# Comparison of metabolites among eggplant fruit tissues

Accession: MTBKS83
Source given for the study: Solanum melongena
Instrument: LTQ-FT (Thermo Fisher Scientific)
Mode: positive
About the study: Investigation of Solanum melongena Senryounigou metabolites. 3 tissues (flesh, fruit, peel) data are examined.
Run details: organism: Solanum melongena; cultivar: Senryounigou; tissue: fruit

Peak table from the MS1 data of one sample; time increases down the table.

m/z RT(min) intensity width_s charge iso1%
1132.878 54.89 9.3e2 45 1 71
1102.580 54.89 6.4e2 42 - -
1134.711 54.94 1.4e3 37 - -
1489.083 54.94 1.4e3 34 - -
792.521 54.94 1.3e3 40 1 60
654.510 54.94 1.1e3 26 - -
715.533 54.94 6.7e2 26 - -
306.739 54.94 4.3e2 14 - -
613.470 54.99 1.3e3 23 - -
1118.856 54.99 7.9e2 23 - -
561.843 54.99 6.3e2 42 - -
793.609 54.99 5.5e2 23 - -
1119.556 54.99 5.3e2 23 - -
613.496 55.04 1.7e3 31 - -
807.582 55.04 1.5e3 34 - -
376.018 55.04 1.1e3 17 - -
792.540 55.04 6.9e2 37 - -
188.017 55.13 7.1e2 68 - -
436.279 55.13 5.0e2 63 - -
792.501 55.18 8.3e2 37 - -
793.589 55.18 6.0e2 23 - -
561.790 55.18 4.7e2 14 - -
628.195 55.23 8.5e2 12 - -
380.027 55.23 7.4e2 37 - -
379.046 55.23 5.5e2 40 - -
379.034 55.23 4.9e2 29 - -
1125.763 55.27 1.0e3 26 - -
1123.738 55.32 3.3e3 65 - -
376.019 55.32 1.5e3 29 - -
1120.753 55.32 1.3e3 51 - -
1141.745 55.32 8.2e2 77 - -
561.840 55.32 6.3e2 20 - -
1103.760 55.32 6.1e2 43 - -
1139.784 55.32 5.2e2 14 - -
1123.623 55.37 2.7e3 31 - -
235.177 55.37 1.9e3 55 - -
1118.649 55.37 8.4e2 54 - -
1102.582 55.37 5.5e2 32 - -
1124.364 55.37 3.9e2 26 - -
561.820 55.42 1.8e3 95 2 64
378.016 55.42 1.8e3 37 - -
738.507 55.42 1.3e3 95 - -
378.050 55.42 8.2e2 23 - -
885.502 55.42 7.8e2 20 - -
377.033 55.42 5.0e2 32 - -
1124.760 55.46 2.4e3 77 - -
885.584 55.46 6.6e2 43 - -
1102.613 55.46 5.8e2 46 - -
726.507 55.51 2.6e3 86 - -
1134.711 55.51 8.7e2 49 - -
309.997 55.51 6.9e2 26 - -
724.492 55.56 1.6e3 91 - -
566.350 55.56 4.4e2 20 - -
561.830 55.61 8.4e2 80 - -
609.313 55.61 5.1e2 20 - -
728.518 55.66 8.9e2 23 - -
887.560 55.66 6.9e2 29 - -
379.032 55.66 5.7e2 17 - -
1123.937 55.66 5.5e2 14 - -
1134.667 55.66 5.0e2 12 - -
609.243 55.66 4.4e2 17 - -
810.373 55.71 6.5e2 40 - -
873.532 55.71 5.5e2 32 - -
235.169 55.71 4.3e2 14 - -
1126.686 55.75 2.0e3 89 - -
1125.768 55.75 9.1e2 20 - -
1124.019 55.75 5.0e2 26 - -
379.049 55.75 4.1e2 20 - -
540.946 55.80 1.9e3 17 - -
189.015 55.80 6.5e2 69 - -
609.228 55.80 5.9e2 40 - -
381.030 55.80 3.9e2 29 - -
1141.620 55.85 1.0e3 46 - -
380.027 55.85 7.6e2 26 - -
1139.524 55.85 6.4e2 26 - -
378.051 55.85 6.1e2 17 - -
1124.781 55.90 1.6e3 40 - -
378.016 55.90 1.5e3 20 - -
1141.579 55.90 6.3e2 57 - -
1140.487 55.90 6.1e2 54 - -
236.187 55.90 5.5e2 29 - -
309.998 55.90 5.2e2 37 - -
1134.833 55.90 5.0e2 57 - -
1123.595 55.94 3.3e3 29 - -
1123.509 55.94 3.1e3 109 - -
1125.710 55.94 2.3e3 89 - -
1123.472 55.94 1.3e3 86 3 122
561.843 55.94 8.4e2 51 - -
1101.634 55.94 6.8e2 46 - -
873.554 55.94 5.2e2 43 - -
728.523 56.04 1.3e3 26 - -
740.523 56.04 1.1e3 142 - -
772.593 56.04 1.1e3 26 - -
561.801 56.04 6.5e2 55 - -
569.817 56.04 5.8e2 75 - -
810.459 56.04 5.1e2 54 - -
569.827 56.09 8.3e2 60 - -
1110.665 56.09 7.6e2 26 - -
1102.535 56.09 5.3e2 20 - -
1119.856 56.09 4.6e2 29 - -
